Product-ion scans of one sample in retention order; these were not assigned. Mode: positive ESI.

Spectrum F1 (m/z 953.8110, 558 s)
BEGIN PEAKS
149.0222,55
184.0716,59
205.0825,81
279.1592,256
360.3473,39
360.3629,33
640.6264,999
658.6514,42
675.6644,241
836.6255,34
846.5521,38
895.6855,94
895.7125,101
906.6426,21
936.6995,46
936.7318,23
936.7590,42
END PEAKS

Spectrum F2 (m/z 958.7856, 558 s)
BEGIN PEAKS
184.0724,67
301.1412,71
680.6189,276
900.7397,999
958.7946,434
END PEAKS

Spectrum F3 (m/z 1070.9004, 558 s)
BEGIN PEAKS
413.2662,847
414.2730,27
663.4376,46
663.4593,118
680.4796,36
680.6209,999
763.5615,20
922.7371,39
924.7485,21
983.8234,31
988.7941,54
988.8203,37
1052.8403,35
END PEAKS

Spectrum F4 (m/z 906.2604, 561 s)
BEGIN PEAKS
147.0635,5
207.0293,9
221.0830,26
266.9946,7
281.0501,33
295.1021,15
341.0194,45
355.0679,108
369.1214,7
400.9795,6
415.0361,6
429.0884,155
489.0656,8
503.1021,5
503.1159,8
577.1399,10
689.6408,8
717.6785,5
723.6869,8
818.7953,9
819.7939,5
847.6487,6
847.6899,15
870.7540,7
889.2525,8
906.2566,999
END PEAKS

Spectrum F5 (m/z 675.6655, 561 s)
BEGIN PEAKS
360.3528,156
640.6282,999
658.6388,25
675.6653,120
END PEAKS

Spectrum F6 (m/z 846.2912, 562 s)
BEGIN PEAKS
184.0736,257
207.0316,49
221.0843,148
281.0493,48
295.1051,143
369.1236,104
661.6105,999
788.5967,23
788.6319,87
846.2936,800
END PEAKS

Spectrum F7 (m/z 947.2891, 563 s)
BEGIN PEAKS
59.0625,27
184.0730,49
590.4497,6
665.3062,6
717.6609,12
717.6874,12
740.6768,25
846.6951,13
859.7023,34
860.7517,20
865.6927,14
887.4242,7
887.6071,27
888.6986,21
888.7181,34
889.7235,69
889.7782,27
900.7393,156
900.7682,55
922.7269,21
947.2858,999
END PEAKS

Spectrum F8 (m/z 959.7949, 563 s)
BEGIN PEAKS
184.0726,73
664.4503,22
681.6259,46
872.7050,444
900.7395,51
901.7426,999
959.8057,607
END PEAKS

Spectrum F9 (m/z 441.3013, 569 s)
BEGIN PEAKS
59.0601,13
77.0438,41
81.0694,53
88.1195,77
129.1371,66
135.1210,14
163.1260,15
163.1449,30
197.0775,378
219.1047,69
235.1472,72
313.1791,62
341.2133,65
381.2407,23
383.2123,46
423.2870,336
441.2987,999
END PEAKS

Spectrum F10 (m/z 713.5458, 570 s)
BEGIN PEAKS
85.1002,16
197.0764,153
211.2026,25
245.2186,20
277.1522,21
340.2897,31
411.3399,127
411.3555,17
412.3474,240
412.3831,34
439.3839,331
440.3770,533
463.4156,27
467.3972,131
468.4147,208
495.4377,33
495.4564,28
496.4435,117
496.4603,32
524.4680,97
551.4965,40
552.4986,216
579.5278,153
580.5323,439
678.6230,145
678.6528,77
681.5234,88
696.6047,45
713.5561,999
END PEAKS

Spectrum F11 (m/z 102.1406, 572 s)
BEGIN PEAKS
57.0730,30
58.0690,121
60.0479,999
60.0844,404
74.0985,68
84.0832,21
END PEAKS

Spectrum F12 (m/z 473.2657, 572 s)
BEGIN PEAKS
59.0621,134
88.1133,13
301.1370,33
305.1266,8
315.1822,17
361.2048,36
378.9064,18
378.9188,27
413.2573,78
413.2784,37
414.2789,29
417.2591,48
473.2657,999
END PEAKS

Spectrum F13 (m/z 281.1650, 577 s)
BEGIN PEAKS
121.0280,35
122.0316,36
123.0339,41
149.0227,583
150.0266,845
151.0289,999
205.0863,34
206.0897,63
207.0928,167
281.1653,203
END PEAKS

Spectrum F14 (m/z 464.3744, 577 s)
BEGIN PEAKS
74.0985,958
88.1145,50
102.1243,54
185.1098,24
223.0651,26
343.0176,49
351.1481,50
429.0731,128
429.2477,73
464.3686,999
END PEAKS

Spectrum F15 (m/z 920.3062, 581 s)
BEGIN PEAKS
221.0815,143
262.2370,77
295.1053,148
465.3746,132
467.3678,99
467.3875,113
477.4029,121
479.4042,121
491.3683,238
493.3851,331
501.3981,177
503.4129,179
575.5050,656
577.4947,288
601.4969,196
601.5220,120
603.5348,999
604.5222,83
620.5616,76
621.5571,76
651.5367,172
718.6337,148
735.6345,297
737.6460,150
757.6368,101
764.6380,293
764.6866,85
775.6633,417
775.7020,116
835.6730,71
857.4739,72
860.5848,180
885.7620,109
885.7891,186
903.7956,166
920.3130,740
END PEAKS

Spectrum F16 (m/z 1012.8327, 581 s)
BEGIN PEAKS
239.2436,11
265.2434,11
267.2644,5
285.2484,12
311.2595,23
313.2769,114
339.2875,24
341.2988,8
341.3163,5
391.2805,9
401.2899,13
409.3041,15
427.3080,35
427.3253,7
429.3362,12
549.4827,27
549.5015,9
551.4999,117
567.4931,19
569.5237,11
577.5143,13
577.5443,12
593.5856,11
727.5681,13
741.5805,6
755.5946,6
756.6192,14
835.6515,6
850.8281,56
894.7054,14
954.7908,28
977.7841,9
977.8207,15
994.8754,7
995.7739,10
1012.8430,999
END PEAKS

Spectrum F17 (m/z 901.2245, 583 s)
BEGIN PEAKS
184.0727,313
185.0770,28
254.3158,17
595.7608,56
596.7706,211
596.8157,12
597.7696,127
597.8093,17
598.7807,39
602.5264,9
603.5507,24
611.8835,31
612.8756,124
612.9046,76
613.8730,18
613.8986,22
636.4821,7
658.4901,14
699.5187,10
716.6656,15
716.6951,15
742.5812,8
743.5691,27
743.5988,20
759.5600,10
841.5831,8
897.6947,8
898.3651,11
898.8208,25
898.8634,8
901.2322,999
END PEAKS

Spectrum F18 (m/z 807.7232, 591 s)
BEGIN PEAKS
59.0634,483
184.0721,718
508.4542,209
519.4421,121
521.4688,121
534.4168,122
547.4719,999
553.4811,567
573.4872,127
575.4866,285
579.4924,127
687.6184,173
692.6277,174
772.6776,368
789.7687,361
790.7750,149
797.6638,982
END PEAKS

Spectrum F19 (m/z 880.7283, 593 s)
BEGIN PEAKS
81.0683,6
197.0813,35
237.1133,16
263.1235,7
269.2175,10
311.2312,10
339.3067,6
389.3087,13
394.4059,7
535.4711,134
551.4963,8
559.4684,12
561.4937,21
573.5033,12
595.4607,6
607.4442,6
607.4832,14
609.4949,41
621.4687,34
673.6034,6
675.6398,9
761.5378,27
798.6168,14
798.6647,98
821.5870,7
821.6133,19
822.6592,14
845.6893,14
863.6436,7
863.6736,37
863.7126,68
877.8302,7
880.7352,999
END PEAKS

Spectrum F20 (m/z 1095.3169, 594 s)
BEGIN PEAKS
59.0610,16
428.3233,23
616.6066,14
630.6038,14
630.6649,9
648.6225,19
649.6258,43
650.6633,9
667.6395,58
668.6444,58
849.6960,54
1000.7700,12
1056.9330,66
1060.8434,6
1060.8914,95
1060.9324,138
1074.9017,12
1074.9380,40
1076.9116,37
1077.9092,49
1077.9419,6
1078.8777,12
1078.9246,133
1078.9624,24
1095.3242,999
END PEAKS

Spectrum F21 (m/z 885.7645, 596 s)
BEGIN PEAKS
59.0635,108
882.9164,7
885.7559,999
END PEAKS

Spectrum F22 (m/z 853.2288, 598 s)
BEGIN PEAKS
261.2233,38
317.2456,52
337.2794,51
543.4744,58
548.7728,411
549.7750,157
549.8174,41
571.4676,67
571.4941,84
573.4874,145
575.5056,42
597.4740,36
599.5062,350
612.8863,280
613.9022,75
623.4832,36
741.6542,45
817.6320,46
835.7201,42
835.7465,95
849.6880,143
849.7137,103
853.2324,999
END PEAKS

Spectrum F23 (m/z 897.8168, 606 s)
BEGIN PEAKS
261.2205,46
262.2246,22
263.2374,30
337.2726,39
339.2909,36
340.2941,23
548.4755,22
549.4876,32
550.4932,52
573.4860,33
574.4911,65
575.5020,146
576.5053,242
597.4891,327
598.4924,634
599.5035,557
600.5063,989
601.5190,333
602.5226,639
604.5381,33
623.4994,39
624.5059,83
625.5176,61
626.5212,137
652.5405,25
862.7380,110
880.7467,999
894.8992,47
END PEAKS

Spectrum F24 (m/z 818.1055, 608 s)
BEGIN PEAKS
88.1136,26
184.0716,999
185.0787,129
521.4478,186
547.4694,254
603.5478,200
632.5764,205
633.5693,924
633.5986,137
760.5474,225
760.5688,75
END PEAKS

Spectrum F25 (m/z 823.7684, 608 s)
BEGIN PEAKS
521.4595,40
522.4548,111
523.4618,254
524.4720,403
525.4768,451
526.4811,280
547.4753,96
548.4741,446
549.4790,875
550.4846,999
551.4930,632
552.4985,527
575.5068,36
576.5076,275
577.5118,561
578.5125,626
579.5317,46
580.5269,65
604.5403,25
605.5384,43
806.7260,70
END PEAKS

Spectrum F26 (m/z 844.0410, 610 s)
BEGIN PEAKS
121.0986,23
184.0732,733
545.4529,147
571.4595,201
573.4941,50
577.5269,51
601.5140,232
659.5964,999
659.6236,108
825.8171,181
825.8578,60
END PEAKS

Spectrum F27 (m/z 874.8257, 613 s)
BEGIN PEAKS
261.2209,31
262.2247,24
263.2359,50
264.2406,38
265.2486,21
313.2737,23
314.2773,20
573.4880,168
574.4915,490
575.4980,761
576.5059,968
577.5094,999
578.5219,206
579.5257,207
599.5030,218
600.5068,717
601.5107,856
602.5228,370
603.5255,453
604.5378,30
605.5424,35
689.6434,48
839.7404,112
856.7428,34
857.7506,838
871.9836,49
END PEAKS

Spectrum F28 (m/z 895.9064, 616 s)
BEGIN PEAKS
293.2338,60
311.2335,51
313.2690,70
550.4866,71
551.5032,999
575.5119,46
591.8318,43
592.8175,77
597.4974,128
598.4854,35
599.4902,55
623.5013,408
623.5385,47
712.6124,95
836.5887,41
836.6171,32
837.6721,69
860.7249,93
879.7252,33
879.7717,118
END PEAKS

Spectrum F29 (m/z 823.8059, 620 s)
BEGIN PEAKS
239.2362,21
522.4609,25
523.4725,222
524.4759,371
549.4871,646
550.4905,999
551.5033,286
552.5062,528
577.5190,215
578.5223,475
806.7332,35
END PEAKS

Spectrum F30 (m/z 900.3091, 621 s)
BEGIN PEAKS
339.2895,26
577.5190,102
578.5216,204
579.5226,64
599.5044,62
600.5040,146
601.5180,999
602.5213,140
603.5341,479
626.5244,68
627.5296,25
865.7663,25
882.7668,75
883.7704,162
900.3140,27
END PEAKS

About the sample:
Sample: run type: pooled QC
Project: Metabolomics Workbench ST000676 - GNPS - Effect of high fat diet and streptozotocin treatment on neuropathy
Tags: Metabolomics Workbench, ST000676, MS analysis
